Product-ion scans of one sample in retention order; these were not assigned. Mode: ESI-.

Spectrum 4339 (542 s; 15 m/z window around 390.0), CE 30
[57.0,43], [87.0,44], [97.0,17], [99.0,15], [103.0,32], [113.1,15], [117.0,28], [119.0,22], [131.0,54], [133.0,34], [147.0,100], [159.0,21], [161.0,39], [164.9,24], [175.0,67], [220.9,18], [232.9,28], [233.0,15], [234.9,20], [236.9,20], [250.9,16], [264.9,42], [283.3,20], [325.2,20], [339.0,17], [339.2,18], [341.3,39], [369.2,48].

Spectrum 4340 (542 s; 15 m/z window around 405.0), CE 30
[57.0,10], [87.0,8], [97.1,7], [103.0,18], [117.0,9], [119.0,16], [131.0,54], [132.0,7], [133.0,23], [136.9,8], [147.0,100], [149.0,5], [159.0,29], [161.0,19], [164.9,13], [175.0,87], [220.9,13], [232.9,6], [238.9,5], [247.0,7], [248.9,14], [250.9,7], [275.0,21], [276.0,5], [276.9,10], [278.9,12], [288.9,11], [354.9,5].

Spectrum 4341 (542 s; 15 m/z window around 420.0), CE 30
[57.0,3], [119.0,10], [131.0,17], [133.0,12], [136.9,3], [147.0,100], [159.0,12], [161.0,13], [164.9,4], [175.0,98], [176.0,3], [220.9,4], [234.9,3], [248.9,8], [276.9,14], [288.9,6], [304.9,10].

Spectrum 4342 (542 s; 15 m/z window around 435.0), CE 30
[119.0,8], [147.0,93], [175.0,100], [176.0,3], [304.9,21], [434.9,3].

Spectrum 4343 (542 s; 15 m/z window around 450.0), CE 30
[57.0,28], [59.0,18], [74.0,15], [87.0,37], [97.1,27], [103.0,17], [131.0,16], [147.0,100], [161.0,14], [175.0,97], [181.0,15], [189.0,15], [234.9,51], [236.9,27], [253.0,19], [264.9,57], [278.9,24], [280.9,14], [311.0,17], [324.9,14], [338.9,27], [339.0,29], [354.9,14], [354.9,22], [366.9,18], [382.9,23], [410.9,18], [424.9,17].

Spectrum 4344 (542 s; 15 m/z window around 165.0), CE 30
[69.0,100], [87.0,7], [103.0,54], [104.0,8], [105.0,12], [119.0,6], [131.0,69], [132.0,11], [133.0,20], [147.0,3].

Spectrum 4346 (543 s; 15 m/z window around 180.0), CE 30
[119.0,58], [147.0,100], [151.0,3], [175.0,7].

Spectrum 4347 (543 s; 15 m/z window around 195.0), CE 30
[57.0,13], [59.0,18], [62.0,47], [85.0,8], [87.0,9], [109.0,16], [119.0,15], [123.0,17], [125.1,10], [133.0,20], [135.0,9], [151.0,20], [153.0,31], [154.9,22], [155.1,17], [161.0,55], [167.0,19], [169.0,100], [170.0,12], [171.0,7], [177.9,7], [181.0,13], [183.0,25], [187.0,10], [189.0,7], [191.1,8], [193.1,8], [195.1,7].

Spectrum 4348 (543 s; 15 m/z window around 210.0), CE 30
[57.0,7], [59.0,5], [93.0,4], [97.1,4], [103.0,5], [117.0,4], [119.0,4], [121.0,4], [131.0,7], [133.0,5], [143.0,5], [144.0,31], [169.0,65], [170.0,8], [171.0,7], [171.0,5], [175.0,4], [181.0,7], [183.0,100], [184.0,13], [185.0,11], [187.0,4], [197.0,13], [198.0,41], [201.0,9], [204.0,14], [207.0,11], [207.1,5].

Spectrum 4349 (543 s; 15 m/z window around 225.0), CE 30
[69.0,4], [103.0,6], [113.0,5], [119.0,5], [131.0,24], [133.0,12], [147.0,11], [149.0,3], [153.0,20], [159.0,13], [161.0,5], [165.0,3], [167.0,21], [181.0,11], [182.0,3], [195.0,16], [197.0,100], [198.0,13], [199.0,7].

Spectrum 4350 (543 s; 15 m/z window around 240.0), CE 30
[57.0,5], [59.0,4], [87.0,13], [103.0,12], [117.0,4], [119.0,21], [131.0,10], [133.0,26], [134.0,6], [135.0,5], [147.0,100], [151.0,38], [152.0,6], [153.0,8], [163.0,10], [175.0,78], [178.9,4], [181.0,40], [182.0,8], [183.0,6], [189.0,6], [196.9,11], [209.0,69], [210.0,13], [211.0,9], [211.0,13], [217.0,6], [237.0,8].

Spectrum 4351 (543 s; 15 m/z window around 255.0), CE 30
[89.0,8], [93.0,7], [95.0,5], [103.0,60], [104.0,7], [105.0,7], [117.0,46], [118.0,5], [121.0,18], [123.0,9], [131.0,100], [132.0,13], [133.0,16], [145.0,6], [148.9,7], [159.0,24], [161.0,9], [175.0,10], [189.0,19], [190.0,5], [191.0,5], [203.0,15], [215.0,15], [217.0,5], [231.0,18], [232.0,5], [233.0,7], [255.2,95].

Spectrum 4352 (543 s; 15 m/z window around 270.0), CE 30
[62.0,10], [87.0,3], [89.0,4], [97.0,12], [103.0,37], [104.0,5], [105.0,7], [115.0,7], [117.0,14], [119.0,7], [121.0,7], [131.0,100], [132.0,15], [133.0,27], [134.0,3], [147.0,36], [148.0,6], [150.9,4], [159.0,52], [160.0,6], [161.0,15], [175.0,18], [220.9,4], [231.0,3], [232.9,3], [247.0,4], [248.9,4], [265.1,6].

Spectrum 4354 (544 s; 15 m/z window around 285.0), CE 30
[69.0,5], [81.0,4], [103.0,10], [105.0,4], [115.0,4], [119.0,20], [131.0,45], [132.0,5], [133.0,20], [136.9,3], [147.0,100], [159.0,20], [160.0,4], [161.0,11], [175.0,70], [220.9,3], [225.0,5], [248.9,3], [253.0,10], [276.9,6], [283.3,31], [284.3,7].

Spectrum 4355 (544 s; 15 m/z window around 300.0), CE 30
[119.0,14], [147.0,100], [175.0,68], [284.0,3].

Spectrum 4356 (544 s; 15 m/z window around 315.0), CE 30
[57.0,8], [62.0,12], [80.0,3], [87.0,7], [95.0,4], [97.0,7], [97.1,3], [99.0,6], [119.0,14], [123.0,4], [133.0,4], [147.0,57], [151.0,17], [151.0,3], [161.0,7], [175.0,38], [178.9,12], [183.0,62], [184.0,8], [189.0,6], [191.9,7], [197.0,4], [234.9,6], [311.2,100], [311.3,3], [311.3,4], [312.2,20], [313.2,7].

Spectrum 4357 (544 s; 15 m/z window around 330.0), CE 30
[57.0,7], [59.0,3], [69.0,56], [80.0,3], [87.0,7], [97.1,6], [99.0,4], [133.0,3], [147.0,6], [167.0,35], [175.0,4], [183.0,68], [184.0,10], [197.0,4], [264.9,3], [311.3,4], [325.2,100], [326.2,21], [327.2,6], [327.3,12], [328.3,3].

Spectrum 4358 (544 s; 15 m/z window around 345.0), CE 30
[57.0,12], [87.0,15], [97.0,7], [99.0,5], [103.0,9], [117.0,7], [119.0,7], [131.0,16], [133.0,13], [147.0,24], [161.0,6], [175.0,11], [181.0,7], [183.0,78], [184.0,9], [220.9,12], [248.9,9], [266.9,8], [275.0,6], [310.9,7], [324.9,5], [339.2,100], [339.3,10], [339.3,6], [340.2,23], [340.3,5], [341.2,8], [343.3,15].

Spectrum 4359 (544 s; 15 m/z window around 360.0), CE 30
[59.0,8], [87.0,13], [97.1,10], [103.0,8], [119.0,16], [131.0,36], [133.0,35], [147.0,100], [159.0,21], [161.0,20], [164.9,13], [175.0,65], [181.0,8], [181.0,16], [209.0,30], [220.9,14], [234.9,24], [237.0,8], [248.9,11], [253.0,10], [266.9,9], [276.9,22], [281.0,10], [288.9,11], [296.9,12], [311.0,16], [339.0,29], [353.3,14].

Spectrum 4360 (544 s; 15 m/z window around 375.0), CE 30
[57.0,5], [59.0,4], [87.0,6], [103.0,4], [119.0,9], [131.0,5], [147.0,100], [151.0,4], [175.0,81], [196.9,4], [220.9,4], [236.9,5], [248.9,3], [255.2,4], [264.9,7], [304.9,18], [313.2,8], [341.2,7], [342.2,4], [354.9,4], [369.2,6].

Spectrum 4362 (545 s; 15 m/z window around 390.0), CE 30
[57.0,28], [83.0,18], [87.0,34], [103.0,48], [117.0,19], [119.0,19], [121.0,16], [131.0,45], [133.0,31], [147.0,100], [161.0,27], [164.9,16], [175.0,70], [220.9,14], [232.9,29], [234.9,22], [236.9,42], [250.9,19], [262.9,16], [264.9,52], [278.9,18], [283.3,17], [325.2,14], [326.9,14], [339.0,24], [340.9,13], [341.3,44], [369.2,38].

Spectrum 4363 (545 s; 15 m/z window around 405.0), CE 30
[57.0,8], [87.0,10], [95.0,5], [103.0,25], [117.0,10], [119.0,15], [121.0,6], [131.0,60], [132.0,7], [133.0,24], [136.9,9], [147.0,100], [149.0,9], [159.0,25], [161.0,22], [164.9,14], [175.0,96], [220.9,12], [232.9,6], [238.9,6], [247.0,10], [248.9,18], [250.9,6], [275.0,19], [276.9,9], [278.9,9], [288.9,10], [354.9,6].

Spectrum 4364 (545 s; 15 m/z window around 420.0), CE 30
[87.0,3], [119.0,9], [131.0,17], [133.0,13], [147.0,99], [159.0,10], [161.0,13], [175.0,100], [176.0,4], [220.9,4], [248.9,6], [276.9,14], [288.9,7], [304.9,11].

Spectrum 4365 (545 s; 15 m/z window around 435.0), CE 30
[119.0,8], [147.0,94], [175.0,100], [176.0,4], [304.9,20].

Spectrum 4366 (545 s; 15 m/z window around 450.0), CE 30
[57.0,43], [59.0,14], [74.0,19], [83.0,18], [87.0,36], [97.1,18], [103.0,14], [113.1,14], [119.0,15], [131.0,24], [147.0,100], [161.0,13], [175.0,79], [225.0,17], [234.9,45], [236.9,34], [250.9,18], [253.0,16], [264.9,54], [278.9,28], [310.9,17], [325.2,19], [338.9,23], [339.0,24], [354.9,21], [366.9,21], [382.9,18], [424.9,13].

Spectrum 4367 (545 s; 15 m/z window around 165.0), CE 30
[69.0,100], [87.0,8], [103.0,53], [104.0,8], [105.0,11], [119.0,7], [131.0,67], [132.0,10], [133.0,20], [147.0,3].

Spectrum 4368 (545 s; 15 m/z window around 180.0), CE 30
[119.0,56], [147.0,100], [151.0,3], [175.0,6].

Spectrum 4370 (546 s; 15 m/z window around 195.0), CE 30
[57.0,16], [59.0,12], [62.0,55], [85.0,7], [87.0,13], [91.0,8], [109.0,18], [119.0,13], [123.0,19], [133.0,23], [135.0,9], [147.0,8], [151.0,23], [153.0,25], [154.9,21], [155.1,20], [161.0,54], [167.0,19], [169.0,100], [169.0,8], [170.0,7], [171.0,10], [173.0,7], [181.0,16], [183.0,24], [189.0,9], [191.1,11], [195.1,7].

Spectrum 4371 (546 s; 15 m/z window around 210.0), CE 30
[57.0,6], [59.0,6], [87.0,4], [103.0,7], [117.0,4], [121.0,6], [125.1,4], [131.0,5], [133.0,6], [139.0,5], [144.0,30], [153.0,6], [169.0,73], [170.0,8], [171.0,6], [171.0,6], [172.0,5], [181.0,7], [183.0,100], [184.0,14], [185.0,11], [187.0,5], [197.0,13], [198.0,41], [201.0,8], [204.0,19], [207.0,14], [207.1,8].

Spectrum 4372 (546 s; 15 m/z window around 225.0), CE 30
[69.0,5], [103.0,8], [105.0,3], [113.0,5], [119.0,5], [131.0,25], [132.0,3], [133.0,13], [147.0,9], [149.0,3], [153.0,21], [159.0,13], [161.0,5], [165.0,4], [167.0,24], [181.0,12], [195.0,15], [197.0,100], [198.0,14], [199.0,8].

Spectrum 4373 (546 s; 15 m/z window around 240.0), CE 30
[57.0,4], [59.0,4], [87.0,13], [97.1,4], [103.0,11], [117.0,4], [119.0,21], [131.0,12], [133.0,27], [135.0,4], [147.0,100], [151.0,42], [152.0,9], [153.0,6], [163.0,12], [175.0,73], [175.0,4], [181.0,41], [182.0,8], [183.0,8], [189.0,5], [196.9,9], [209.0,67], [210.0,14], [211.0,9], [211.0,12], [217.0,7], [237.0,6].

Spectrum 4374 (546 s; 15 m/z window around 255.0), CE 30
[75.0,5], [89.0,10], [93.0,7], [103.0,56], [104.0,8], [105.0,7], [117.0,48], [118.0,8], [119.0,7], [121.0,20], [123.0,8], [131.0,100], [132.0,11], [133.0,13], [145.0,9], [148.9,5], [159.0,26], [161.0,7], [175.0,10], [189.0,17], [190.0,6], [203.0,14], [205.0,5], [215.0,17], [217.0,5], [231.0,20], [233.0,8], [255.2,92].

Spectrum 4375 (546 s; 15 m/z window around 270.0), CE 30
[62.0,11], [87.0,3], [97.0,12], [103.0,33], [105.0,7], [115.0,7], [117.0,12], [119.0,6], [121.0,6], [123.0,4], [131.0,100], [132.0,13], [133.0,29], [145.0,3], [147.0,29], [148.0,5], [148.9,3], [159.0,59], [160.0,10], [161.0,16], [175.0,22], [219.0,5], [220.9,4], [231.0,3], [247.0,7], [248.9,3], [265.1,8], [269.2,4].

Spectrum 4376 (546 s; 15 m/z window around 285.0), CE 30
[62.0,4], [69.0,5], [81.0,4], [103.0,11], [115.0,4], [119.0,15], [131.0,51], [132.0,6], [133.0,22], [147.0,100], [159.0,20], [160.0,4], [161.0,13], [167.0,3], [175.0,74], [220.9,4], [225.0,6], [253.0,9], [276.9,6], [283.3,28], [284.3,4].

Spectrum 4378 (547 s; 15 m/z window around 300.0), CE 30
[119.0,14], [147.0,100], [175.0,72], [284.0,3], [297.2,3].

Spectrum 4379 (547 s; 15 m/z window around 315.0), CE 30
[57.0,8], [62.0,12], [80.0,3], [87.0,6], [97.0,9], [99.0,6], [119.0,12], [123.0,4], [133.0,5], [147.0,55], [151.0,19], [151.0,5], [161.0,10], [163.9,4], [175.0,41], [178.9,11], [183.0,61], [184.0,8], [189.0,5], [191.9,4], [197.0,4], [199.2,4], [234.9,4], [311.2,100], [311.3,3], [312.2,24], [313.2,5].

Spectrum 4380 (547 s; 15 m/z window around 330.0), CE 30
[57.0,6], [59.0,4], [69.0,57], [87.0,8], [97.1,5], [133.0,3], [147.0,9], [167.0,36], [175.0,3], [183.0,74], [184.0,8], [220.9,4], [236.9,4], [325.2,100], [326.2,22], [327.2,5], [327.3,9].

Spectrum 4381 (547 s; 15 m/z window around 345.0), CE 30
[57.0,11], [59.0,8], [87.0,18], [97.0,6], [97.1,10], [103.0,14], [113.1,7], [119.0,10], [131.0,18], [133.0,18], [147.0,34], [161.0,11], [175.0,18], [181.0,6], [183.0,89], [184.0,11], [195.0,6], [266.9,9], [278.9,6], [296.9,6], [310.9,10], [324.9,10], [339.2,100], [339.3,8], [340.2,24], [341.2,8], [343.3,21], [344.3,7].

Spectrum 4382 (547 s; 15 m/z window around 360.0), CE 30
[57.0,9], [87.0,8], [103.0,10], [119.0,16], [131.0,37], [133.0,30], [147.0,100], [159.0,21], [161.0,19], [164.9,9], [175.0,74], [181.0,16], [195.0,8], [209.0,28], [220.9,16], [234.9,21], [253.0,13], [266.9,11], [276.9,20], [280.9,14], [288.9,11], [296.9,8], [310.9,9], [311.0,15], [324.9,10], [339.0,32], [352.9,11], [353.3,9].

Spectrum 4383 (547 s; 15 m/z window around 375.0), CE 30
[57.0,5], [59.0,3], [87.0,6], [97.1,4], [119.0,11], [131.0,5], [147.0,100], [151.0,3], [175.0,90], [220.9,4], [236.9,6], [255.2,3], [264.9,8], [304.9,19], [311.2,3], [311.2,4], [313.2,8], [326.9,4], [341.2,8], [342.2,4], [369.2,6].

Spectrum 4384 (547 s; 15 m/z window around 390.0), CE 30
[57.0,35], [83.0,17], [87.0,43], [103.0,44], [117.0,28], [119.0,26], [131.0,75], [133.0,26], [147.0,100], [159.0,24], [161.0,49], [164.9,30], [175.0,72], [232.9,38], [233.0,17], [234.9,17], [236.9,39], [250.9,22], [260.9,20], [264.9,56], [278.9,24], [283.3,29], [339.0,19], [339.2,18], [340.9,20], [341.3,51], [369.2,35], [385.2,21].

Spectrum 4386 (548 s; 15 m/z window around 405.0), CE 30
[57.0,10], [59.0,5], [87.0,7], [103.0,21], [113.1,5], [117.0,12], [119.0,17], [121.0,6], [131.0,65], [132.0,8], [133.0,23], [136.9,9], [147.0,100], [149.0,9], [159.0,28], [160.0,5], [161.0,21], [164.9,12], [175.0,92], [220.9,8], [238.9,5], [247.0,6], [248.9,16], [260.9,5], [275.0,17], [276.9,12], [278.9,10], [288.9,10].

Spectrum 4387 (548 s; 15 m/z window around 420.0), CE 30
[57.0,3], [87.0,3], [103.0,3], [119.0,9], [131.0,17], [132.0,4], [133.0,13], [147.0,99], [159.0,10], [161.0,12], [164.9,4], [175.0,100], [176.0,4], [220.9,5], [248.9,8], [276.9,16], [288.9,6], [304.9,12].

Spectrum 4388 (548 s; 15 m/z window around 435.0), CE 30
[119.0,8], [147.0,93], [175.0,100], [176.0,4], [264.9,4], [304.9,19].

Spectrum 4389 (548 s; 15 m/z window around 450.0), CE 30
[57.0,33], [59.0,16], [74.0,19], [83.0,11], [87.0,23], [97.1,22], [119.0,13], [131.0,24], [147.0,100], [151.0,12], [161.0,18], [175.0,87], [181.0,13], [222.9,16], [225.0,12], [234.9,31], [236.9,25], [250.9,11], [264.9,44], [278.9,13], [310.9,19], [325.2,14], [338.9,16], [339.0,18], [354.9,18], [366.9,16], [382.9,16], [424.9,13].

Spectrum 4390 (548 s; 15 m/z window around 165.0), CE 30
[69.0,100], [87.0,7], [103.0,60], [104.0,8], [105.0,13], [119.0,6], [131.0,67], [132.0,11], [133.0,20], [147.0,3].

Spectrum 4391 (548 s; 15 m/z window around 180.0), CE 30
[119.0,62], [147.0,100], [151.0,3], [175.0,5].

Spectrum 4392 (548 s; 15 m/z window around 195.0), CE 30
[57.0,14], [59.0,15], [62.0,54], [85.0,11], [87.0,12], [109.0,14], [111.1,8], [119.0,12], [123.0,15], [125.1,8], [133.0,23], [135.0,8], [151.0,19], [153.0,26], [154.0,9], [154.9,19], [155.1,14], [161.0,56], [163.0,9], [167.0,22], [169.0,100], [170.0,15], [181.0,9], [183.0,30], [187.0,12], [189.0,10], [191.1,13], [195.1,8].

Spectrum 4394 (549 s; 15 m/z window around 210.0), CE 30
[57.0,5], [59.0,5], [93.0,5], [97.1,4], [103.0,5], [121.0,4], [131.0,5], [133.0,4], [144.0,37], [145.0,4], [161.0,4], [169.0,67], [170.0,7], [171.0,5], [171.0,5], [171.1,4], [181.0,6], [183.0,100], [184.0,13], [185.0,10], [189.0,4], [197.0,12], [198.0,37], [199.0,4], [201.0,10], [204.0,20], [207.0,10], [207.1,6].

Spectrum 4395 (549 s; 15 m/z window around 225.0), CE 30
[69.0,5], [87.0,3], [103.0,7], [113.0,6], [119.0,4], [131.0,21], [133.0,12], [147.0,12], [153.0,22], [159.0,12], [161.0,4], [165.0,3], [167.0,22], [181.0,12], [195.0,15], [196.0,3], [197.0,100], [198.0,12], [199.0,8].

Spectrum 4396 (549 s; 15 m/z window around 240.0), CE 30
[57.0,4], [59.0,4], [87.0,12], [103.0,10], [117.0,4], [119.0,20], [131.0,9], [133.0,25], [134.0,5], [135.0,4], [147.0,100], [151.0,38], [152.0,7], [153.0,7], [163.0,10], [175.0,68], [181.0,41], [182.0,9], [183.0,8], [189.0,6], [196.9,12], [203.0,4], [209.0,67], [210.0,13], [211.0,6], [211.0,11], [217.0,8], [237.0,6].

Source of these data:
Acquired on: Thermo Q Exactive Orbitrap
This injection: run type: standard; method: negative ion mode, C18 reversed phase; material: small molecule standard mixes; chromatography: Reversed phase; Thermo Hypersil GOLD aQ C18 (100 x 2.1mm,1.9um); sample source: standards (STD)
Data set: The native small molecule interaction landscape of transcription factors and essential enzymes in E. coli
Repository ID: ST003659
